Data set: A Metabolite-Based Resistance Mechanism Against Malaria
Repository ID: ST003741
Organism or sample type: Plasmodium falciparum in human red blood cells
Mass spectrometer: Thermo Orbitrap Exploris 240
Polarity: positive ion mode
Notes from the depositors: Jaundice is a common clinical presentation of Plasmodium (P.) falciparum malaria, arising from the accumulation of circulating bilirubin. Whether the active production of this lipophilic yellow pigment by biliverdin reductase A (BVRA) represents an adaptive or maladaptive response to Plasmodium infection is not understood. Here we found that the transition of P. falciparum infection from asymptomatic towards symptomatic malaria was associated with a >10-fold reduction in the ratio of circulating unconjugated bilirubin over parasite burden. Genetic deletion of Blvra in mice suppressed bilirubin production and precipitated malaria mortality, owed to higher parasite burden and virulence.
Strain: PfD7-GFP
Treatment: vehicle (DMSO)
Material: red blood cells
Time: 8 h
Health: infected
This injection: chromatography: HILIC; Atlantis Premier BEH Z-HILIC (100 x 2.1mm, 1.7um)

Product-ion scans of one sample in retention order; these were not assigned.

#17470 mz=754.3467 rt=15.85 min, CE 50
89.463; 92
91.221; 81
91.555; 83
190.572; 98
303.273; 95
432.840; 100
493.735; 99

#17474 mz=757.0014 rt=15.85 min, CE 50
467.191; 78
553.311; 87
637.344; 69
654.361; 100
655.353; 62
736.410; 60

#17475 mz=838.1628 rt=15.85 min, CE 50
110.071; 100
120.081; 47
129.102; 64
586.349; 31
622.561; 30
784.943; 32

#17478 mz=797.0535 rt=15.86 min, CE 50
441.193; 24
467.189; 40
476.263; 25
538.226; 23
553.310; 46
637.334; 22
654.355; 100
655.363; 28
749.449; 28
750.443; 22
767.439; 62
768.445; 27
772.424; 30
795.422; 21

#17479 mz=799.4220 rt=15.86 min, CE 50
467.188; 31
654.363; 100
655.348; 29
767.442; 62

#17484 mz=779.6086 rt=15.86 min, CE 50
790.478; 100
875.129; 75
933.792; 97
1057.607; 75

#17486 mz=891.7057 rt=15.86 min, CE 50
555.299; 45
654.356; 100
676.381; 55
767.446; 52
768.460; 54

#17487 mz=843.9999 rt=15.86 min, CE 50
767.439; 100
772.421; 53

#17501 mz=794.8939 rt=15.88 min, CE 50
84.081; 47
110.071; 100
126.888; 46
367.236; 43

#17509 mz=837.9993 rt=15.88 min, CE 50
110.072; 100
120.081; 30
129.102; 47
185.094; 37
284.294; 34
476.189; 36

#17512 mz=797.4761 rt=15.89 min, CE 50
467.188; 39
524.249; 36
538.224; 31
553.309; 73
610.331; 41
621.345; 34
637.329; 28
654.356; 92
655.355; 37
749.441; 36
750.436; 35
767.440; 100
768.449; 33
772.422; 40

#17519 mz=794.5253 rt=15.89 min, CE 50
446.877; 100
624.541; 97

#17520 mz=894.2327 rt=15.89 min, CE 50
494.263; 60
553.307; 77
654.366; 80
767.451; 100

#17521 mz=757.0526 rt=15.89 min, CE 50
538.224; 38
553.304; 69
582.267; 34
634.382; 35
637.320; 40
654.361; 100
655.363; 40

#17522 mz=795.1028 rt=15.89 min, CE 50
84.081; 100
86.097; 49
89.866; 42
110.071; 88
126.923; 40
289.981; 52
459.421; 40

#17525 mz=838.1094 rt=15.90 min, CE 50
94.109; 29
110.072; 100
129.103; 43
200.246; 28
264.150; 31
267.223; 28
780.878; 33

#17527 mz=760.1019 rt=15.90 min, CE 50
760.250; 100
767.453; 92
1665.738; 92
3055.243; 95
4901.094; 95

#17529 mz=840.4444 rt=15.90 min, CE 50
427.764; 31
527.796; 34
553.307; 29
554.289; 31
654.364; 85
749.448; 40
767.445; 100
778.407; 28
820.479; 38

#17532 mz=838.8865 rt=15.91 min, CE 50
110.071; 100
120.081; 43
129.102; 46
136.076; 24

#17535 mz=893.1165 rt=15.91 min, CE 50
428.242; 31
453.216; 33
553.316; 44
654.354; 74
666.345; 33
759.072; 35
767.443; 100
768.450; 42
866.507; 47
891.232; 50

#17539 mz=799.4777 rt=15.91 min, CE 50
403.450; 35
553.304; 43
566.292; 40
654.359; 100
706.424; 41
767.452; 85

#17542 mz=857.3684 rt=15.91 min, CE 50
438.422; 83
661.917; 81
804.973; 100

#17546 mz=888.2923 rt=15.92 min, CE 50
110.071; 100
120.081; 32
129.103; 37
414.427; 17
461.718; 19
668.910; 22
754.969; 17

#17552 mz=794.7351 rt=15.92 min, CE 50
84.080; 30
86.096; 47
110.072; 100
235.232; 27
328.842; 31
440.679; 32

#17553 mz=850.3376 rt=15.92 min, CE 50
550.316; 64
654.355; 100

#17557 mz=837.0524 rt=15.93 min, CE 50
110.071; 100
120.081; 21
129.102; 31
477.425; 17

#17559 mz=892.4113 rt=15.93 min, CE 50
654.356; 81
726.769; 44
767.440; 100
768.470; 64
831.149; 43
866.499; 55
890.471; 62

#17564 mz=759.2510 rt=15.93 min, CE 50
767.448; 100
831.125; 58
872.746; 57
3043.546; 62

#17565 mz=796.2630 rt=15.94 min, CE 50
654.365; 100
660.640; 92
682.307; 84

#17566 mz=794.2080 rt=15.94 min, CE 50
84.081; 92
86.097; 62
110.071; 100
440.424; 40
479.520; 39
549.872; 44
594.484; 44
598.338; 41

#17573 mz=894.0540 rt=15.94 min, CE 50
407.245; 37
654.354; 100
656.363; 42
767.463; 52

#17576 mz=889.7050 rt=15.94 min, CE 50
552.377; 89
557.601; 100
654.362; 98
767.443; 88
874.014; 87

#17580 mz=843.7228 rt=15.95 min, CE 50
497.212; 28
553.306; 37
592.331; 28
600.297; 39
654.356; 100
655.365; 40
693.387; 49
742.421; 29
749.444; 41
767.442; 89
768.442; 42
772.931; 28
774.179; 34
822.389; 33

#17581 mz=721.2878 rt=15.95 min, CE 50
720.583; 50
721.280; 100
767.455; 53
992.605; 41
2851.229; 46
3286.764; 44
3363.418; 49

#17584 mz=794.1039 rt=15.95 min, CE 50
84.081; 55
86.096; 70
110.071; 100
138.949; 48
174.200; 44

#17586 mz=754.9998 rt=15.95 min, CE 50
218.774; 91
287.959; 90
406.971; 95
627.665; 94
650.848; 100

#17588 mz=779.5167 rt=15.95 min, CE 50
432.832; 74
443.434; 100
493.879; 87
505.439; 96
564.007; 87
602.745; 95
663.731; 98
720.831; 94
728.532; 95
738.052; 95
765.278; 80

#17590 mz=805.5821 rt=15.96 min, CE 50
427.722; 100

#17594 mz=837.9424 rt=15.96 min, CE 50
751.793; 100

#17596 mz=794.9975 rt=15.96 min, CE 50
84.080; 58
94.098; 49
102.089; 44
110.071; 100
234.023; 49
281.938; 54
443.866; 55

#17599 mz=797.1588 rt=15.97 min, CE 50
400.162; 32
467.189; 52
484.288; 37
553.310; 67
636.845; 32
637.334; 52
654.355; 98
655.357; 40
693.378; 40
749.436; 43
767.435; 100
768.445; 48
772.918; 31
797.153; 55

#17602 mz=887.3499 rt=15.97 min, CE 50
741.075; 100
823.981; 95

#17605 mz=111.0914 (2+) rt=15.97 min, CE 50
56.856; 1
65.637; 1
70.065; 13
79.112; 2
82.033; 2
88.717; 1
111.092; 100

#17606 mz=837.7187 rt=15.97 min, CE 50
110.071; 100
120.081; 24
129.103; 27
345.309; 23
528.083; 22
811.323; 20

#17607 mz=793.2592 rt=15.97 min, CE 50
401.629; 82
410.215; 91
488.494; 100
612.719; 87

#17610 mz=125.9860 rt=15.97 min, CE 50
57.945; 34
84.960; 100
108.045; 63

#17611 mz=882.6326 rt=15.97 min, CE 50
821.036; 100

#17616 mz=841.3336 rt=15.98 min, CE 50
467.190; 32
524.249; 30
538.228; 30
553.310; 43
637.333; 38
654.357; 100
655.363; 32
656.370; 28
749.444; 27
767.440; 84
768.448; 44
772.426; 39
772.925; 29
820.489; 31

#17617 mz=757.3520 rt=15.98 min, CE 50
467.191; 62
476.266; 44
553.308; 81
618.335; 43
623.333; 40
637.330; 41
654.360; 100
655.359; 54
753.155; 52
754.945; 62

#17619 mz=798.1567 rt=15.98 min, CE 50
553.307; 70
569.330; 70
780.423; 81
794.323; 100

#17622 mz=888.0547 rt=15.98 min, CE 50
110.072; 100
120.081; 52
129.102; 33
136.076; 18

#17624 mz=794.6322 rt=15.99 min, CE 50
84.081; 75
86.097; 53
110.071; 100
120.081; 40
306.899; 34
591.933; 36

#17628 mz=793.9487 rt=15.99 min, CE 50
84.081; 76
110.071; 100
157.844; 59
240.735; 57

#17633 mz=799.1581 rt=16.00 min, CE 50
411.728; 38
553.308; 63
654.360; 64
767.440; 100
794.975; 68

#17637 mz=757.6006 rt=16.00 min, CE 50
409.228; 30
467.189; 51
553.301; 41
654.363; 100
696.373; 31
751.957; 40

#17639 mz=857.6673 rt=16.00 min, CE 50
491.956; 92
767.456; 100

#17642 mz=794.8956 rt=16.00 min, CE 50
84.081; 99
110.071; 100
183.076; 72
240.271; 69
303.962; 66
385.350; 57
663.554; 69

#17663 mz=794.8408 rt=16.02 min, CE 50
406.377; 80
423.897; 80
464.070; 81
472.592; 84
501.272; 78
503.093; 85
513.333; 83
538.630; 96
550.839; 84
575.891; 93
739.117; 100
751.912; 93
783.195; 81
789.796; 87

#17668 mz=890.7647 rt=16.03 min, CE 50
467.190; 36
524.246; 25
553.310; 66
637.332; 32
654.356; 89
655.362; 34
749.445; 29
767.442; 100
768.443; 37
772.426; 30
772.931; 26
813.427; 33
820.486; 33
866.502; 38

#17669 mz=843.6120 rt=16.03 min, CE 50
400.163; 33
476.257; 37
553.306; 46
566.976; 29
570.328; 32
637.339; 43
654.364; 100
767.439; 96
794.425; 37
806.412; 39
838.717; 45

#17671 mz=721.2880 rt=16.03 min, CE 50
510.222; 100
721.289; 100

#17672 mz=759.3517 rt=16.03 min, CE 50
654.366; 100

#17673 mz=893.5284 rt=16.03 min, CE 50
524.245; 42
654.363; 99
767.443; 100
768.444; 49
772.408; 58
866.522; 43
888.827; 45

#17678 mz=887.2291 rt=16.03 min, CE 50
426.788; 100

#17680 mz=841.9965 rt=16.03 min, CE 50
445.208; 30
453.212; 29
467.189; 40
484.285; 29
524.248; 29
553.310; 43
637.329; 33
654.363; 100
693.376; 30
749.449; 31
750.426; 33
767.441; 95
768.448; 48
795.416; 31

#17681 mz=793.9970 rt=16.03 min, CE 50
86.186; 61
96.603; 59
110.071; 100
305.017; 55
538.549; 68

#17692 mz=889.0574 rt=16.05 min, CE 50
110.071; 100
120.081; 51
129.102; 60
520.932; 12

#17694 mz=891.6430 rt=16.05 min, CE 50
412.219; 30
437.218; 33
555.284; 31
564.294; 36
635.353; 35
654.362; 100
655.359; 44
742.399; 36
767.445; 94
768.438; 61
785.467; 31
813.415; 39
820.471; 36

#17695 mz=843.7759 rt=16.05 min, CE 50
466.276; 54
467.188; 58
541.306; 37
553.311; 53
563.314; 44
594.306; 42
621.347; 50
654.357; 79
752.930; 43
767.441; 100
768.457; 88
772.424; 48

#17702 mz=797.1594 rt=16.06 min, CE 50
466.278; 24
467.189; 42
524.245; 27
538.226; 31
553.309; 61
554.285; 25
637.335; 39
654.357; 100
655.364; 40
656.368; 27
749.440; 36
767.447; 100
768.443; 45
772.420; 24

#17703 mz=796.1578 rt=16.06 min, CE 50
594.499; 97
645.325; 100

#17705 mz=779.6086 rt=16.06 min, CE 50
1233.320; 88
1456.776; 93
1921.298; 100

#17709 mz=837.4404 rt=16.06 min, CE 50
89.927; 18
110.071; 100
129.102; 50
139.835; 18

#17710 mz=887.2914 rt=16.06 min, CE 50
110.071; 100
120.081; 31
129.103; 58

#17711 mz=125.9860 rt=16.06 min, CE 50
56.965; 53
84.960; 100
108.045; 73

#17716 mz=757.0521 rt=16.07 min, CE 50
467.192; 32
507.465; 32
553.313; 34
622.350; 30
636.838; 36
654.366; 100
749.440; 41
755.099; 40

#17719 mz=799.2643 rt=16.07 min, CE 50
467.186; 58
500.866; 40
553.311; 62
654.360; 98
663.218; 42
693.370; 53
749.425; 50
767.443; 100
772.423; 50
777.429; 51
796.638; 57

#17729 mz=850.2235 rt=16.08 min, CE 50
654.352; 100
700.151; 43

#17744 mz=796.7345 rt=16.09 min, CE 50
467.189; 50
524.251; 35
538.227; 35
553.306; 62
636.850; 35
637.330; 32
654.354; 100
655.366; 41
671.366; 35
693.380; 40
749.442; 33
767.443; 93
768.441; 39
772.427; 47

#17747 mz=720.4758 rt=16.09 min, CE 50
84.081; 64
86.097; 78
98.913; 38
110.071; 100
120.081; 36
409.455; 39

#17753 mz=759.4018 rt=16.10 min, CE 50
654.353; 100
665.362; 68
737.747; 57

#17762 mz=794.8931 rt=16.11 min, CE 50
110.072; 100
146.187; 45
156.192; 38
363.115; 39

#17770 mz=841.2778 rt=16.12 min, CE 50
400.161; 26
467.187; 40
538.230; 32
553.310; 58
654.357; 98
655.360; 44
656.370; 32
749.439; 38
750.427; 27
767.441; 100
768.441; 45
772.426; 29
813.416; 24
820.485; 33

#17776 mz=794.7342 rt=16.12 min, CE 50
91.918; 61
110.072; 100
132.479; 59
275.483; 54
292.776; 57

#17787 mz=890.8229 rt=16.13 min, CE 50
467.189; 27
524.250; 25
538.228; 25
553.313; 48
621.349; 25
637.342; 23
654.356; 100
655.366; 32
749.446; 36
767.437; 94
768.443; 41
813.433; 24
820.492; 25
866.507; 35

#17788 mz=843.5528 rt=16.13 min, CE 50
467.262; 45
654.355; 86
749.422; 46
767.443; 100
807.841; 58
812.401; 60
820.480; 85
837.784; 52
841.508; 48

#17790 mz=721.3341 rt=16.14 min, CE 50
939.520; 84
947.849; 71
964.464; 60
3826.217; 91
4855.562; 100

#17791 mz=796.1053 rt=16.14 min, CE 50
794.158; 100

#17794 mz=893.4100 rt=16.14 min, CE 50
417.214; 44
441.200; 44
497.212; 43
553.311; 65
637.346; 55
654.355; 58
655.375; 58
667.188; 46
669.328; 52
763.431; 49
767.448; 100
768.440; 78
803.428; 52
820.486; 56

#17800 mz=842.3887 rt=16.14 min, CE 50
461.587; 51
481.214; 44
533.194; 57
637.342; 49
654.355; 100
749.439; 55
767.447; 82
811.429; 50

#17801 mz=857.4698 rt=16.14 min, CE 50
403.732; 100
